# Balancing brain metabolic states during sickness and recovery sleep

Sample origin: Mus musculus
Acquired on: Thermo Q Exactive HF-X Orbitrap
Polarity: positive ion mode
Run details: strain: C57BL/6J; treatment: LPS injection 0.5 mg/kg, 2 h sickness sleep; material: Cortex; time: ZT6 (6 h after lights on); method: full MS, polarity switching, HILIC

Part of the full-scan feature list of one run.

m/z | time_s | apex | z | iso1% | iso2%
109.1012 | 559 | 4.3e5 | - | - | -
358.0115 | 559 | 4.2e5 | - | - | -
431.1184 | 560 | 4.5e6 | 1 | 12 | -
134.0569 | 560 | 4.2e6 | - | - | -
177.0525 | 560 | 3.0e6 | - | - | -
198.0523 | 560 | 1.7e6 | - | - | -
439.1042 | 560 | 1.0e6 | - | - | -
516.4251 | 560 | 9.4e5 | - | - | -
345.1053 | 560 | 7.7e5 | - | - | -
98.0600 | 560 | 6.9e5 | - | - | -
365.0121 | 560 | 6.2e5 | - | - | -
254.0185 | 560 | 5.2e5 | - | - | -
251.0870 | 561 | 3.7e6 | 1 | 11 | -
176.0608 | 561 | 3.5e6 | - | - | -
176.0472 | 561 | 1.9e6 | - | - | -
158.0491 | 561 | 1.6e6 | - | - | -
373.0847 | 561 | 1.2e6 | - | - | -
176.0704 | 561 | 9.4e5 | - | - | -
453.1001 | 561 | 7.9e5 | - | - | -
111.0552 | 561 | 7.6e5 | - | - | -
320.0364 | 561 | 7.0e5 | - | - | -
476.1601 | 561 | 4.9e5 | - | - | -
184.1189 | 561 | 4.2e5 | - | - | -
133.5945 | 561 | 3.0e5 | - | - | -
139.0551 | 562 | 5.5e6 | - | - | -
238.0447 | 562 | 2.7e6 | - | - | -
138.0581 | 562 | 1.4e6 | - | - | -
176.0631 | 562 | 1.1e6 | - | - | -
162.0581 | 562 | 1.1e6 | - | - | -
285.1046 | 562 | 9.1e5 | - | - | -
79.0430 | 562 | 7.0e5 | - | - | -
175.3781 | 562 | 5.7e5 | - | - | -
164.0831 | 562 | 5.4e5 | - | - | -
314.1027 | 562 | 5.3e5 | - | - | -
92.0462 | 562 | 3.9e5 | - | - | -
122.0711 | 562 | 3.8e5 | - | - | -
324.9966 | 562 | 3.4e5 | - | - | -
210.0871 | 564 | 2.5e6 | - | - | -
214.0109 | 564 | 1.5e6 | - | - | -
181.1082 | 564 | 1.2e6 | - | - | -
228.1108 | 564 | 1.2e6 | - | - | -
176.0413 | 564 | 9.6e5 | - | - | -
175.0713 | 564 | 9.5e5 | - | - | -
157.0607 | 564 | 7.7e5 | - | - | -
323.0015 | 564 | 7.1e5 | - | - | -
488.3939 | 564 | 6.3e5 | - | - | -
176.7364 | 564 | 6.1e5 | - | - | -
209.1032 | 564 | 5.8e5 | - | - | -
310.0082 | 564 | 5.6e5 | - | - | -
408.0894 | 564 | 4.9e5 | - | - | -
230.9908 | 564 | 4.7e5 | - | - | -
99.0075 | 564 | 3.8e5 | - | - | -
171.1127 | 565 | 4.7e6 | - | - | -
83.0603 | 565 | 2.5e6 | - | - | -
176.0757 | 565 | 1.8e6 | - | - | -
275.0522 | 565 | 1.5e6 | - | - | -
184.0950 | 565 | 1.2e6 | - | - | -
355.2837 | 565 | 6.1e5 | - | - | -
338.3411 | 565 | 6.0e5 | - | - | -
330.0725 | 565 | 4.5e5 | - | - | -
219.0972 | 565 | 3.1e5 | - | - | -
252.1074 | 566 | 1.0e6 | - | - | -
168.0436 | 566 | 9.5e5 | - | - | -
309.1287 | 566 | 8.5e5 | - | - | -
150.0760 | 566 | 4.7e5 | - | - | -
195.1226 | 566 | 4.5e5 | - | - | -
391.2836 | 566 | 4.5e5 | - | - | -
263.0499 | 566 | 4.4e5 | - | - | -
249.0956 | 566 | 4.2e5 | - | - | -
116.1433 | 566 | 3.9e5 | - | - | -
194.0844 | 567 | 5.6e6 | - | - | -
325.1059 | 567 | 7.3e5 | - | - | -
396.0617 | 567 | 3.4e5 | - | - | -
136.0617 | 568 | 2.9e6 | - | - | -
384.1144 | 568 | 2.8e6 | 1 | 18 | -
159.0762 | 568 | 2.1e6 | - | - | -
271.1033 | 568 | 4.3e5 | - | - | -
395.1607 | 568 | 3.8e5 | - | - | -
168.0689 | 568 | 3.1e5 | - | - | -
184.0880 | 568 | 2.9e5 | - | - | -
195.0028 | 569 | 2.7e6 | - | - | -
190.1072 | 569 | 1.4e6 | - | - | -
278.0632 | 569 | 1.3e6 | - | - | -
164.0917 | 569 | 1.0e6 | - | - | -
335.0634 | 569 | 6.7e5 | - | - | -
248.0528 | 569 | 5.3e5 | - | - | -
241.1543 | 569 | 5.1e5 | - | - | -
320.0738 | 569 | 4.8e5 | - | - | -
165.1135 | 569 | 4.5e5 | - | - | -
384.0353 | 569 | 4.0e5 | - | - | -
252.0724 | 569 | 3.9e5 | - | - | -
155.0103 | 569 | 3.2e5 | - | - | -
125.0960 | 569 | 3.0e5 | - | - | -
232.0368 | 569 | 3.0e5 | - | - | -
179.0485 | 569 | 3.0e5 | - | - | -
119.0581 | 569 | 2.9e5 | - | - | -
95.0854 | 569 | 2.9e5 | - | - | -
69.0335 | 569 | 2.7e5 | - | - | -
140.0107 | 570 | 3.3e6 | - | - | -
249.0632 | 570 | 1.6e6 | 1 | 11 | -
250.9980 | 570 | 1.3e6 | - | - | -
284.0526 | 570 | 7.9e5 | - | - | -
353.0200 | 570 | 7.7e5 | - | - | -
176.9615 | 570 | 6.9e5 | - | - | -
458.0801 | 570 | 6.2e5 | - | - | -
405.0009 | 570 | 4.7e5 | - | - | -
367.0160 | 570 | 4.3e5 | - | - | -
482.1977 | 570 | 4.0e5 | - | - | -
109.1011 | 570 | 3.8e5 | - | - | -
258.9840 | 570 | 2.8e5 | - | - | -
345.0342 | 571 | 3.2e6 | - | - | -
190.0475 | 571 | 2.1e6 | - | - | -
231.0974 | 571 | 1.9e6 | - | - | -
302.0631 | 571 | 9.4e5 | - | - | -
356.0866 | 571 | 5.5e5 | - | - | -
348.9846 | 571 | 4.7e5 | - | - | -
505.0422 | 571 | 3.2e5 | - | - | -
135.1014 | 573 | 3.5e6 | - | - | -
497.0562 | 573 | 2.7e6 | 1 | 14 | -
511.0962 | 573 | 5.3e5 | - | - | -
519.0386 | 573 | 4.8e5 | - | - | -
265.1766 | 573 | 4.8e5 | - | - | -
114.0549 | 573 | 4.3e5 | - | - | -
188.0553 | 573 | 2.7e5 | - | - | -
70.0651 | 573 | 2.6e5 | - | - | -
245.0609 | 574 | 6.3e6 | - | - | -
649.0783 | 574 | 1.9e6 | 1 | 21 | -
205.0819 | 574 | 1.7e6 | - | - | -
347.0247 | 574 | 1.3e6 | 1 | 12 | -
113.0709 | 574 | 1.3e6 | - | - | -
245.5624 | 574 | 8.4e5 | - | - | -
106.0862 | 574 | 7.8e5 | - | - | -
212.0889 | 574 | 7.0e5 | - | - | -
212.0697 | 574 | 6.5e5 | - | - | -
207.1240 | 574 | 6.3e5 | - | - | -
671.0601 | 574 | 5.3e5 | - | - | -
501.0068 | 574 | 4.9e5 | - | - | -
263.0871 | 574 | 4.0e5 | - | - | -
508.1091 | 574 | 3.0e5 | - | - | -
420.1624 | 574 | 2.7e5 | - | - | -
97.0284 | 575 | 3.0e6 | - | - | -
112.0505 | 575 | 1.2e6 | - | - | -
378.0710 | 575 | 1.0e6 | 1 | 15 | -
342.0694 | 575 | 9.2e5 | - | - | -
264.0393 | 575 | 5.5e5 | - | - | -
813.1494 | 575 | 5.2e5 | - | - | -
360.0604 | 575 | 4.9e5 | - | - | -
172.0967 | 575 | 3.5e5 | - | - | -
403.0202 | 575 | 2.8e5 | - | - | -
292.1136 | 575 | 2.7e5 | - | - | -
144.9821 | 576 | 9.9e5 | - | - | -
345.0713 | 576 | 6.2e5 | 1 | 19 | -
709.0452 | 576 | 2.9e5 | - | - | -
114.0662 | 577 | 4.8e6 | 1 | 5 | -
239.1387 | 577 | 3.1e6 | 1 | 12 | -
118.0791 | 577 | 2.6e6 | - | - | -
336.1398 | 577 | 1.6e6 | 1 | 14 | -
121.0684 | 577 | 1.1e6 | - | - | -
129.1103 | 577 | 3.9e5 | - | - | -
358.1217 | 577 | 3.1e5 | - | - | -
124.0968 | 578 | 1.9e6 | - | - | -
218.1134 | 578 | 1.3e6 | - | - | -
186.0781 | 578 | 5.1e5 | - | - | -
582.0603 | 579 | 6.4e5 | - | - | -
126.0219 | 579 | 4.7e5 | - | - | -
198.9531 | 579 | 3.1e5 | - | - | -
187.0713 | 579 | 2.8e5 | - | - | -
171.1128 | 580 | 4.1e6 | 1 | 12 | -
132.1018 | 580 | 2.2e6 | - | - | -
224.1028 | 580 | 1.8e6 | 1 | 11 | -
255.0642 | 580 | 1.4e6 | - | - | -
242.1264 | 580 | 9.7e5 | - | - | -
164.0846 | 580 | 7.5e5 | - | - | -
176.0665 | 580 | 7.2e5 | - | - | -
95.0604 | 580 | 6.6e5 | - | - | -
234.0768 | 580 | 6.4e5 | - | - | -
212.1193 | 580 | 6.1e5 | - | - | -
263.1112 | 580 | 4.4e5 | - | - | -
93.0447 | 580 | 4.2e5 | - | - | -
90.0913 | 580 | 3.6e5 | - | - | -
452.2168 | 580 | 3.6e5 | - | - | -
121.5700 | 580 | 3.5e5 | - | - | -
179.1291 | 580 | 3.0e5 | - | - | -
431.0723 | 580 | 2.7e5 | - | - | -
194.0845 | 581 | 5.9e6 | - | - | -
223.1188 | 581 | 4.6e6 | 1 | 9 | -
122.0811 | 581 | 3.3e6 | - | - | -
136.0617 | 581 | 3.0e6 | - | - | -
121.0683 | 581 | 2.8e6 | - | - | -
176.9712 | 581 | 2.8e6 | - | - | -
191.0661 | 581 | 1.7e6 | - | - | -
262.1030 | 581 | 1.3e6 | 1 | 8 | -
151.0753 | 581 | 1.2e6 | 1 | 10 | -
171.0052 | 581 | 1.1e6 | - | - | -
112.5551 | 581 | 1.1e6 | - | - | -
260.0527 | 581 | 8.1e5 | - | - | -
168.1018 | 581 | 6.6e5 | - | - | -
157.0738 | 581 | 5.8e5 | - | - | -
188.0317 | 581 | 4.8e5 | - | - | -
146.9803 | 581 | 3.9e5 | - | - | -
270.1002 | 581 | 3.6e5 | - | - | -
126.0549 | 583 | 4.8e5 | - | - | -
848.2102 | 583 | 4.6e5 | - | - | -
156.0616 | 583 | 3.7e5 | - | - | -
241.1000 | 583 | 3.1e5 | - | - | -
426.9908 | 583 | 2.9e5 | - | - | -
608.0879 | 584 | 5.2e6 | 1 | 16 | 6
204.0865 | 584 | 2.9e6 | 1 | 8 | -
138.0549 | 584 | 2.4e6 | 1 | 5 | -
144.0654 | 584 | 1.1e6 | - | - | -
630.0698 | 584 | 7.3e5 | - | - | -
625.1144 | 584 | 6.4e5 | - | - | -
184.0538 | 584 | 4.7e5 | - | - | -
405.0089 | 584 | 4.6e5 | - | - | -
96.0443 | 584 | 3.9e5 | - | - | -
156.9906 | 584 | 3.1e5 | - | - | -
156.0728 | 584 | 3.0e5 | - | - | -
249.0450 | 585 | 5.0e6 | - | - | -
277.1390 | 585 | 3.1e6 | 1 | 10 | -
186.0758 | 585 | 1.9e6 | - | - | -
127.1117 | 585 | 5.8e5 | - | - | -
251.0407 | 585 | 4.9e5 | - | - | -
234.0248 | 585 | 4.3e5 | - | - | -
219.1742 | 585 | 3.8e5 | - | - | -
819.1241 | 585 | 3.6e5 | - | - | -
168.0654 | 585 | 3.1e5 | - | - | -
183.1015 | 585 | 2.6e5 | - | - | -
290.0198 | 586 | 9.2e5 | - | - | -
423.0781 | 586 | 7.1e5 | - | - | -
423.1300 | 586 | 4.6e5 | - | - | -
257.0417 | 586 | 3.0e5 | - | - | -
217.1069 | 587 | 2.4e6 | - | - | -
324.0586 | 587 | 1.2e6 | - | - | -
639.0714 | 587 | 1.2e6 | - | - | -
615.1536 | 587 | 1.0e6 | 1 | 28 | -
215.1024 | 587 | 8.9e5 | - | - | -
241.0485 | 587 | 8.3e5 | - | - | -
239.0312 | 587 | 6.3e5 | - | - | -
148.0715 | 587 | 5.9e5 | - | - | -
213.0947 | 587 | 5.4e5 | - | - | -
538.1613 | 587 | 2.9e5 | - | - | -
450.0179 | 588 | 1.7e6 | - | - | -
384.1493 | 588 | 1.4e6 | 1 | 15 | -
506.0133 | 588 | 8.6e5 | - | - | -
282.1179 | 588 | 7.2e5 | - | - | -
639.1236 | 588 | 5.0e5 | - | - | -
604.0002 | 588 | 3.5e5 | - | - | -
560.0896 | 588 | 3.5e5 | - | - | -
198.0759 | 588 | 2.9e5 | - | - | -
855.0649 | 589 | 2.0e6 | 1 | 25 | -
776.0825 | 589 | 1.0e6 | - | - | -
235.0921 | 589 | 9.6e5 | - | - | -
107.0074 | 589 | 5.3e5 | - | - | -
245.0418 | 589 | 4.3e5 | - | - | -
107.0085 | 589 | 3.6e5 | - | - | -
175.0825 | 590 | 1.8e6 | - | - | -
353.0616 | 590 | 7.2e5 | - | - | -
611.0107 | 590 | 5.2e5 | - | - | -
697.1001 | 590 | 4.0e5 | - | - | -
569.0550 | 592 | 5.7e6 | 1 | 15 | 3
136.0617 | 592 | 3.7e6 | - | - | -
371.0356 | 592 | 3.6e5 | - | - | -
490.0728 | 593 | 4.9e6 | 1 | 12 | 4
250.0931 | 593 | 1.4e6 | 1 | 14 | -
710.0739 | 593 | 1.2e6 | 1 | 14 | -
220.0035 | 593 | 1.1e6 | - | - | -
631.0916 | 593 | 9.8e5 | - | - | -
343.0117 | 593 | 8.1e5 | - | - | -
298.0964 | 593 | 7.8e5 | - | - | -
180.0865 | 593 | 4.9e5 | - | - | -
851.0926 | 593 | 3.8e5 | - | - | -
137.0457 | 594 | 6.3e6 | 1 | 4 | -
124.0869 | 594 | 3.1e6 | - | - | -
466.0201 | 594 | 6.9e5 | - | - | -
278.1244 | 594 | 6.7e5 | - | - | -
271.1050 | 594 | 4.9e5 | - | - | -
131.1178 | 594 | 3.7e5 | - | - | -
313.1753 | 594 | 2.8e5 | - | - | -
128.1069 | 595 | 3.6e6 | - | - | -
353.1136 | 595 | 1.3e6 | 1 | 12 | -
706.1016 | 595 | 6.7e5 | - | - | -
186.0776 | 595 | 3.4e5 | - | - | -
565.0829 | 596 | 1.9e6 | 1 | 10 | -
247.1286 | 596 | 1.6e6 | - | - | -
164.0082 | 596 | 1.1e6 | - | - | -
589.0286 | 596 | 9.2e5 | - | - | -
305.0270 | 596 | 7.7e5 | - | - | -
422.9779 | 596 | 6.6e5 | - | - | -
600.0276 | 596 | 4.3e5 | - | - | -
221.0766 | 596 | 4.1e5 | - | - | -
663.0600 | 596 | 3.6e5 | - | - | -
299.9697 | 596 | 2.9e5 | - | - | -
545.9865 | 597 | 1.9e6 | - | - | -
459.0086 | 597 | 5.8e5 | - | - | -
687.0051 | 597 | 4.2e5 | - | - | -
448.0095 | 597 | 3.9e5 | - | - | -
643.9630 | 597 | 3.5e5 | - | - | -
143.0233 | 597 | 3.3e5 | - | - | -
230.1022 | 597 | 2.6e5 | - | - | -
600.9209 | 598 | 2.6e5 | - | - | -
128.1069 | 599 | 3.3e6 | - | - | -
502.9442 | 599 | 3.2e6 | - | - | -
486.9841 | 599 | 3.1e5 | - | - | -
482.9543 | 599 | 2.7e5 | - | - | -
317.9899 | 601 | 1.1e6 | - | - | -
465.0776 | 601 | 5.1e5 | - | - | -
459.9020 | 602 | 5.2e6 | 1 | 5 | 3
116.0107 | 602 | 1.8e6 | - | - | -
335.0732 | 602 | 1.3e6 | 1 | 12 | -
443.9424 | 602 | 5.4e5 | - | - | -
248.0874 | 602 | 4.6e5 | - | - | -
240.0031 | 602 | 3.1e5 | - | - | -
324.0587 | 603 | 5.6e6 | 1 | 9 | -
81.0335 | 603 | 1.1e6 | - | - | -
97.0284 | 603 | 9.6e5 | - | - | -
181.0705 | 603 | 4.1e5 | - | - | -
679.8012 | 603 | 3.3e5 | - | - | -
399.9039 | 603 | 3.2e5 | - | - | -
414.8834 | 603 | 2.8e5 | - | - | -
294.9376 | 603 | 2.6e5 | - | - | -
247.9887 | 603 | 2.6e5 | - | - | -
140.0107 | 604 | 4.5e6 | - | - | -
128.1069 | 604 | 3.7e6 | - | - | -
338.0759 | 604 | 3.1e6 | 1 | 9 | -
193.9977 | 604 | 2.2e6 | - | - | -
400.9001 | 604 | 9.6e5 | - | - | -
514.8367 | 604 | 4.6e5 | - | - | -
127.0389 | 604 | 4.4e5 | - | - | -
636.7590 | 604 | 3.2e5 | - | - | -
85.0284 | 604 | 2.6e5 | - | - | -
233.1130 | 605 | 5.9e6 | - | - | -
194.0845 | 605 | 5.2e6 | - | - | -
433.8865 | 605 | 5.1e5 | - | - | -
439.9122 | 605 | 3.3e5 | - | - | -
122.0811 | 606 | 2.5e6 | - | - | -
274.9478 | 606 | 7.8e5 | - | - | -
599.8350 | 606 | 3.2e5 | - | - | -
135.1015 | 607 | 3.0e6 | - | - | -
203.0525 | 607 | 2.6e6 | 1 | 6 | -
336.8936 | 607 | 2.2e6 | - | - | -
437.1330 | 607 | 9.0e5 | 1 | 23 | -
212.0896 | 607 | 6.9e5 | - | - | -
438.8418 | 607 | 6.0e5 | - | - | -
244.0790 | 607 | 5.2e5 | - | - | -
494.8469 | 607 | 5.0e5 | - | - | -
383.1154 | 607 | 3.9e5 | - | - | -
481.8840 | 607 | 3.4e5 | - | - | -
205.0817 | 607 | 2.7e5 | - | - | -
193.9977 | 608 | 2.4e6 | - | - | -
216.0865 | 608 | 1.1e6 | - | - | -
261.0367 | 608 | 6.3e5 | - | - | -
379.9358 | 608 | 6.0e5 | - | - | -
402.0555 | 608 | 5.0e5 | - | - | -
654.7694 | 608 | 3.6e5 | - | - | -
120.9660 | 608 | 3.4e5 | - | - | -
353.9202 | 608 | 3.2e5 | - | - | -
556.7930 | 608 | 3.0e5 | - | - | -
380.9102 | 608 | 2.7e5 | - | - | -
540.8331 | 608 | 2.7e5 | - | - | -
285.1206 | 610 | 1.1e6 | - | - | -
256.9274 | 610 | 1.0e6 | - | - | -
278.0632 | 610 | 5.3e5 | - | - | -
562.1542 | 611 | 1.2e6 | 1 | 18 | -
109.0284 | 611 | 1.1e6 | - | - | -
283.0185 | 611 | 5.6e5 | - | - | -
482.1975 | 611 | 3.0e5 | - | - | -
144.1019 | 612 | 3.2e6 | 1 | 6 | -
122.0811 | 613 | 3.4e6 | - | - | -
124.0869 | 613 | 2.9e6 | - | - | -
125.0709 | 613 | 1.9e6 | - | - | -
212.0901 | 613 | 4.6e5 | - | - | -
84.0807 | 613 | 4.3e5 | - | - | -
116.1069 | 613 | 3.4e5 | - | - | -
112.0505 | 614 | 3.8e6 | 1 | 4 | -
88.1120 | 614 | 1.0e6 | - | - | -
268.1022 | 615 | 1.3e6 | 1 | 8 | -
346.0405 | 615 | 9.5e5 | 1 | 11 | -
588.0859 | 615 | 5.2e5 | - | - | -
623.0306 | 615 | 4.7e5 | - | - | -
469.0489 | 615 | 3.8e5 | - | - | -
223.0744 | 616 | 3.0e6 | 1 | 7 | 5
132.1018 | 616 | 2.2e6 | - | - | -
219.1337 | 616 | 4.1e5 | - | - | -
130.0498 | 619 | 5.3e6 | - | - | -
191.0660 | 619 | 1.3e6 | - | - | -
313.0287 | 620 | 3.4e5 | - | - | -
135.1014 | 621 | 3.0e6 | - | - | -
176.9614 | 621 | 1.5e6 | - | - | -
243.0261 | 621 | 1.3e6 | - | - | -
219.0050 | 621 | 9.9e5 | - | - | -
237.0155 | 621 | 6.5e5 | - | - | -
316.9038 | 621 | 5.3e5 | - | - | -
273.0364 | 621 | 4.7e5 | - | - | -
193.9977 | 622 | 2.7e6 | - | - | -
261.0365 | 622 | 6.1e5 | - | - | -
194.0844 | 623 | 4.6e6 | - | - | -
124.0868 | 623 | 2.8e6 | - | - | -
303.0470 | 623 | 1.5e6 | 1 | 7 | -
343.0394 | 623 | 2.9e5 | - | - | -
97.0283 | 624 | 6.7e5 | - | - | -
